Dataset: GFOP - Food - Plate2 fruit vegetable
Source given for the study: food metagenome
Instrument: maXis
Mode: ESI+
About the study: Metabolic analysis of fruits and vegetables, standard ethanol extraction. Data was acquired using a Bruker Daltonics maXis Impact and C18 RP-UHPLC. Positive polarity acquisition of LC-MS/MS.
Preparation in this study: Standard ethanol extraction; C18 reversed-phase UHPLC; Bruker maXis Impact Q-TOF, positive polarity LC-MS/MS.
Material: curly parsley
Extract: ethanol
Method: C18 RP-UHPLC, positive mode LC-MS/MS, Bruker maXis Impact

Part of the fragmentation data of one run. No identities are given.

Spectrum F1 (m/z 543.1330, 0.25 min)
pk 112.8961 26
pk 114.8935 29
pk 116.8927 3
pk 122.9268 4
pk 136.9397 3
pk 212.8501 3
pk 245.0504 4
pk 261.9279 5
pk 280.8173 4
pk 284.9765 3
pk 286.9921 3
pk 365.1100 7
pk 381.0802 50
pk 382.0824 9
pk 383.0820 9
pk 419.0380 3
pk 543.1317 100

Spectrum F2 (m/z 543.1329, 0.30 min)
pk 127.0366 3
pk 145.0531 3
pk 185.0451 2
pk 191.0408 4
pk 200.0455 5
pk 202.9267 6
pk 203.0544 2
pk 263.0630 2
pk 272.0640 3
pk 276.9998 2
pk 281.0712 12
pk 284.9957 2
pk 286.9953 3
pk 362.0943 5
pk 365.1049 11
pk 381.0760 17
pk 382.0836 4
pk 441.0847 2
pk 543.1328 100

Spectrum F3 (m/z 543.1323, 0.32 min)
pk 127.0402 3
pk 145.0467 4
pk 191.0410 9
pk 200.0423 6
pk 201.0190 3
pk 209.0509 5
pk 272.0664 5
pk 276.9993 3
pk 279.0389 3
pk 281.0118 3
pk 281.0698 12
pk 286.9882 3
pk 362.0985 7
pk 365.1040 18
pk 381.0774 28
pk 382.0883 5
pk 383.0746 6
pk 405.0457 2
pk 543.1331 100

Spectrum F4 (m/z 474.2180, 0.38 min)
pk 86.0967 37
pk 87.1005 3
pk 116.0342 2
pk 127.0410 2
pk 132.1017 100
pk 133.0604 4
pk 133.1051 9
pk 134.0249 2
pk 134.0441 4
pk 136.0606 14
pk 145.0502 4
pk 255.0163 2
pk 268.1049 4
pk 289.0737 2
pk 339.0552 3

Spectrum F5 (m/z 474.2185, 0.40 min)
pk 86.0961 28
pk 132.1017 100
pk 133.0635 5
pk 133.1058 10
pk 134.0451 14
pk 136.0603 10
pk 203.0856 5
pk 255.0171 7
pk 257.0497 5
pk 265.0746 5
pk 271.0448 10

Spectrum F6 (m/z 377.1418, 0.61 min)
pk 149.0604 5
pk 377.1419 100

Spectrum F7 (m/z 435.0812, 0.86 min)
pk 84.9963 6
pk 103.0063 30
pk 121.0168 29
pk 139.0273 16
pk 145.0164 6
pk 149.0486 5
pk 163.0265 6
pk 167.0586 4
pk 170.9972 20
pk 173.0474 10
pk 181.0387 7
pk 189.0067 46
pk 190.0101 5
pk 191.0589 83
pk 192.0626 6
pk 193.0666 2
pk 195.0568 2
pk 207.0172 80
pk 208.0206 6
pk 208.9983 2
pk 209.0696 100
pk 210.0712 10
pk 217.0398 3
pk 225.0278 81
pk 226.0320 6
pk 227.0790 4
pk 232.0838 2
pk 233.0714 2
pk 235.0491 14
pk 243.0409 3
pk 253.0606 13
pk 254.0625 2
pk 277.0595 5
pk 295.0710 3
pk 303.0422 2
pk 321.0495 12

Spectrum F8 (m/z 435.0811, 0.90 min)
pk 84.9961 6
pk 103.0062 27
pk 121.0165 29
pk 127.0070 2
pk 139.0268 16
pk 140.0676 3
pk 145.0175 4
pk 149.0482 7
pk 163.0280 7
pk 167.0588 8
pk 170.9962 16
pk 173.0487 11
pk 181.0378 6
pk 189.0069 48
pk 190.0117 3
pk 191.0592 70
pk 192.0640 7
pk 207.0172 86
pk 208.0198 4
pk 209.0695 100
pk 210.0732 7
pk 211.0709 3
pk 217.0371 3
pk 225.0276 72
pk 226.0311 5
pk 227.0270 2
pk 227.0791 4
pk 233.0704 2
pk 235.0490 12
pk 243.0367 3
pk 253.0587 11
pk 277.0588 5
pk 295.0688 4
pk 303.0378 2
pk 321.0494 9
pk 339.0576 1

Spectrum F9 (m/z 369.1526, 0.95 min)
pk 178.9836 13
pk 193.0019 4
pk 199.0060 4
pk 207.0168 5
pk 369.1515 100

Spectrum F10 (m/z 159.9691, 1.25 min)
pk 115.0523 15
pk 117.0684 18
pk 128.0491 3
pk 132.0800 4
pk 143.0722 29
pk 144.0805 100
pk 145.0822 7
pk 155.0556 7

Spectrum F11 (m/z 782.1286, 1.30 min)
pk 143.0726 1
pk 144.0806 100
pk 145.0858 10
pk 159.0600 2
pk 161.1084 23
pk 162.1074 2
pk 622.0324 18
pk 623.0337 3

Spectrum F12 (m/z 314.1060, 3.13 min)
pk 105.0343 21
pk 105.0685 25
pk 133.0645 46
pk 133.1000 7
pk 134.0688 6
pk 143.0601 7
pk 149.0583 54
pk 150.0641 5
pk 161.0599 100
pk 162.0642 5
pk 193.0876 21
pk 194.0815 5

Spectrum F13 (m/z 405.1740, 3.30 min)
pk 120.0802 7
pk 219.1135 6
pk 249.1078 6
pk 307.1115 5
pk 405.1735 100

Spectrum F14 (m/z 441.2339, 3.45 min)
pk 111.1172 17
pk 129.1251 12
pk 147.0430 3
pk 289.0532 7
pk 439.1588 100
pk 439.2354 3

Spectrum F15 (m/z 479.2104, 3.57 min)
pk 195.0338 2
pk 250.0797 2
pk 317.0773 3
pk 319.0450 17
pk 320.0478 3
pk 347.1669 4
pk 477.1921 2
pk 477.2306 3
pk 479.2108 100

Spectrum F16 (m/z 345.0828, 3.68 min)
pk 105.0347 3
pk 137.0593 5
pk 163.0788 4
pk 170.0711 42
pk 171.0744 8
pk 241.0724 100
pk 242.0784 36
pk 243.0818 8
pk 259.0822 3

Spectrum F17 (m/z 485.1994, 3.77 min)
pk 333.0816 5
pk 335.0981 27
pk 353.1535 6
pk 439.1234 12
pk 467.1861 8
pk 483.1109 12
pk 485.1995 100

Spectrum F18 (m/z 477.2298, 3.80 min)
pk 107.0494 5
pk 131.0344 5
pk 169.1315 5
pk 303.0488 31
pk 319.0378 6
pk 475.2163 80
pk 477.2310 100

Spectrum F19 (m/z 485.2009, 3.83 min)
pk 169.0497 2
pk 324.0251 4
pk 325.0323 6
pk 333.0811 4
pk 335.0929 7
pk 467.1952 11
pk 468.1922 4
pk 485.1995 100

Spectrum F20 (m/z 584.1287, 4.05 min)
pk 133.0504 3
pk 201.0045 4
pk 237.0225 3
pk 271.0609 100
pk 272.0621 20
pk 293.0423 7
pk 317.0847 9
pk 318.0881 3
pk 345.0274 34
pk 346.0371 5
pk 363.0405 26
pk 364.0394 6
pk 471.0601 9
pk 472.0599 3
pk 489.0664 5
pk 490.0789 4
pk 494.2841 3
pk 501.0756 3
pk 525.0959 5
pk 558.0155 3
pk 581.2504 3

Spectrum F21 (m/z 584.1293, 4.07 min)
pk 133.0497 6
pk 237.0316 4
pk 271.0591 100
pk 272.0662 18
pk 293.0429 8
pk 317.0840 10
pk 327.0181 13
pk 345.0289 26
pk 346.0318 6
pk 363.0377 23
pk 387.0402 4
pk 437.0820 4
pk 471.0587 7
pk 489.0672 7
pk 525.0882 4

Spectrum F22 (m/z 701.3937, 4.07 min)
pk 98.0966 9
pk 271.0539 6
pk 317.0670 14
pk 318.0704 13
pk 319.0711 6
pk 701.3895 100

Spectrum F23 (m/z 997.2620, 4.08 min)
pk 271.0607 100
pk 272.0647 16
pk 273.0638 2
pk 301.0684 2
pk 433.1105 9
pk 434.1158 2
pk 565.1548 15
pk 566.1592 6

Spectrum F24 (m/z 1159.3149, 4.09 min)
pk 271.0602 59
pk 272.0629 9
pk 273.0652 1
pk 301.0711 100
pk 302.0737 16
pk 303.0768 3
pk 433.1126 4
pk 463.1251 5
pk 464.1269 2
pk 565.1554 19
pk 566.1588 5
pk 567.1624 1
pk 595.1655 33
pk 596.1689 10
pk 597.1713 2

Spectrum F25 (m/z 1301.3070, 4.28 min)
pk 271.0605 82
pk 272.0639 11
pk 273.0663 2
pk 519.1143 11
pk 520.1174 3
pk 565.1558 2
pk 651.1562 100
pk 652.1601 32
pk 653.1613 8
pk 654.1626 1

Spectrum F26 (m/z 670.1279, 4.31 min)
pk 219.0210 4
pk 261.0263 2
pk 271.0605 100
pk 272.0621 14
pk 285.0266 2
pk 287.0558 3
pk 293.0437 22
pk 294.0466 2
pk 303.0359 3
pk 327.0261 3
pk 345.0280 8
pk 346.0312 4
pk 359.0949 4
pk 363.0396 11
pk 369.0699 2
pk 387.0394 6
pk 401.0537 2
pk 403.0818 2
pk 429.0527 2
pk 437.0587 3
pk 471.0548 3
pk 507.0765 2
pk 519.1174 6
pk 531.0834 3
pk 540.0069 4
pk 549.0906 3
pk 587.1374 6
pk 603.1049 10
pk 621.1136 2
pk 622.0267 44
pk 623.0311 8
pk 629.1444 3
pk 645.1071 3
pk 651.1551 6
pk 652.1556 2
pk 655.1309 2

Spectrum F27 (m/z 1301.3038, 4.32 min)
pk 271.0600 94
pk 272.0634 14
pk 273.0645 2
pk 519.1137 11
pk 520.1178 3
pk 565.1527 2
pk 651.1555 100
pk 652.1585 30
pk 653.1609 9
pk 654.1630 1

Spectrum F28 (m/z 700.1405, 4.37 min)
pk 261.0274 3
pk 301.0718 100
pk 302.0719 18
pk 303.0783 5
pk 317.0778 8
pk 323.0021 3
pk 323.0522 47
pk 324.0518 8
pk 357.0388 3
pk 359.0987 4
pk 375.0405 8
pk 376.0442 3
pk 393.0486 13
pk 403.0820 4
pk 417.0366 3
pk 431.0636 3
pk 435.0627 3
pk 441.0518 3
pk 531.0946 3
pk 617.1481 9
pk 633.1044 5
pk 634.1149 3
pk 659.1631 15
pk 660.1616 4
pk 675.1224 7
pk 681.1685 8
pk 685.1497 3

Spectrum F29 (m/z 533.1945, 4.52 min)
pk 149.0730 11
pk 159.0581 1
pk 185.0603 2
pk 213.0521 2
pk 227.0723 6
pk 228.0665 2
pk 255.0654 100
pk 256.0688 18
pk 261.1271 13
pk 262.1322 2

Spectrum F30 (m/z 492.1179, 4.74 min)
pk 91.0550 1
pk 97.0302 2
pk 119.0486 5
pk 127.0405 1
pk 147.0437 100
pk 148.0458 11
pk 165.0547 5
pk 187.0358 2
pk 237.0297 1
pk 239.0208 2
pk 257.0306 2
pk 271.0597 1
pk 291.0876 3
pk 309.0966 10
pk 310.1024 3
pk 315.0861 1
pk 317.0414 1
pk 331.0798 20
pk 332.0831 2
pk 349.0904 1

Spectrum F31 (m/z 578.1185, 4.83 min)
pk 97.0284 2
pk 109.0288 2
pk 119.0485 3
pk 127.0385 4
pk 147.0440 100
pk 148.0474 11
pk 165.0553 7
pk 187.0365 1
pk 209.0417 1
pk 219.0181 1
pk 239.0224 1
pk 253.0330 2
pk 257.0339 2
pk 291.0860 4
pk 309.0974 1
pk 317.0325 3
pk 331.0784 3
pk 335.0437 2
pk 347.0436 2
pk 365.0540 5
pk 373.0900 14
pk 374.0907 2
pk 377.0840 1
pk 383.0642 3
pk 391.0989 2
pk 395.0974 17
pk 396.1021 4
pk 399.0713 2
pk 417.0796 17
pk 418.0810 2
pk 435.0908 1
pk 451.0531 1
pk 495.1292 1
pk 511.0941 1
pk 529.1014 2
pk 537.1382 2

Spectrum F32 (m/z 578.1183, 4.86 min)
pk 97.0283 1
pk 109.0275 3
pk 119.0496 2
pk 127.0380 5
pk 147.0438 100
pk 148.0474 12
pk 165.0550 8
pk 209.0422 1
pk 253.0327 2
pk 257.0337 2
pk 291.0858 5
pk 317.0331 3
pk 331.0803 4
pk 332.0871 2
pk 335.0473 1
pk 347.0424 2
pk 355.0824 1
pk 365.0556 3
pk 366.0579 1
pk 373.0903 20
pk 374.0949 3
pk 377.0874 2
pk 383.0664 3
pk 391.0980 2
pk 395.0971 19
pk 396.1012 5
pk 399.0699 1
pk 407.0669 2
pk 417.0794 20
pk 418.0816 2
pk 435.0874 2
pk 477.1083 1
pk 495.1265 1
pk 511.0893 1
pk 529.0947 1
pk 537.1337 3

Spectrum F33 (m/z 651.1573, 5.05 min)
pk 147.0413 5
pk 271.0093 3
pk 271.0608 100
pk 272.0658 25
pk 273.0618 6
pk 337.1031 20
pk 338.1066 9
pk 520.1144 3
pk 651.1511 4

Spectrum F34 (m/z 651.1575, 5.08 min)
pk 271.0600 100
pk 272.0641 22
pk 337.1046 29
pk 338.1080 4
pk 519.1068 5
pk 651.1550 3

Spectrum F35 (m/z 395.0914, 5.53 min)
pk 98.9843 21
pk 116.9951 3
pk 119.0495 10
pk 127.0172 8
pk 131.0525 5
pk 145.0291 5
pk 147.0443 42
pk 148.0482 7
pk 159.0433 4
pk 173.0227 18
pk 195.0824 9
pk 198.0682 3
pk 199.0393 5
pk 201.0189 100
pk 202.0223 11
pk 203.0344 36
pk 211.0742 5
pk 213.0920 4
pk 215.0314 10
pk 239.0337 12
pk 241.0879 9
pk 269.0819 48
pk 270.0840 10

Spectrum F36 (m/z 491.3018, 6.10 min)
pk 109.0994 5
pk 119.0517 10
pk 147.0442 100
pk 148.0471 5
pk 165.0567 30
pk 166.0585 6
pk 217.1957 5
pk 327.2512 14

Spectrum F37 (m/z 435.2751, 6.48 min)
pk 93.0685 3
pk 95.0876 3
pk 107.0856 3
pk 109.1026 4
pk 111.1144 2
pk 119.0501 7
pk 133.1028 3
pk 135.1174 9
pk 137.0969 5
pk 139.1098 2
pk 147.0444 100
pk 147.1215 3
pk 148.0486 10
pk 149.0932 3
pk 151.1127 2
pk 161.1324 3
pk 165.0556 30
pk 166.0566 3
pk 217.1950 11
pk 218.1992 3
pk 235.2059 5
pk 253.2177 5

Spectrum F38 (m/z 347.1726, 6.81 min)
pk 97.0282 6
pk 98.9766 13
pk 112.9904 5
pk 119.0127 5
pk 131.0027 17
pk 134.9942 9
pk 146.9961 7
pk 147.0306 16
pk 149.0121 32
pk 150.0173 6
pk 156.0364 100
pk 158.9954 11
pk 161.0112 6
pk 165.0425 5
pk 167.0238 19
pk 170.9957 12
pk 177.0072 12
pk 183.0482 6
pk 189.0066 9
pk 191.0256 13
pk 201.0082 7
pk 217.0369 6
pk 219.0202 6
pk 221.0365 5
pk 228.0574 6
pk 237.0298 6
pk 237.0600 15
pk 261.0287 5
pk 266.1488 13
pk 275.1514 5
pk 279.0346 6
pk 293.0587 9
pk 311.0640 20
pk 313.1999 7
pk 331.2146 13
pk 347.1709 18

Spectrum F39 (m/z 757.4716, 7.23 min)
pk 89.0598 1
pk 184.0748 2
pk 757.4719 100

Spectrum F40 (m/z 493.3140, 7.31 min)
pk 457.3646 7
pk 491.2749 4
pk 493.3134 100
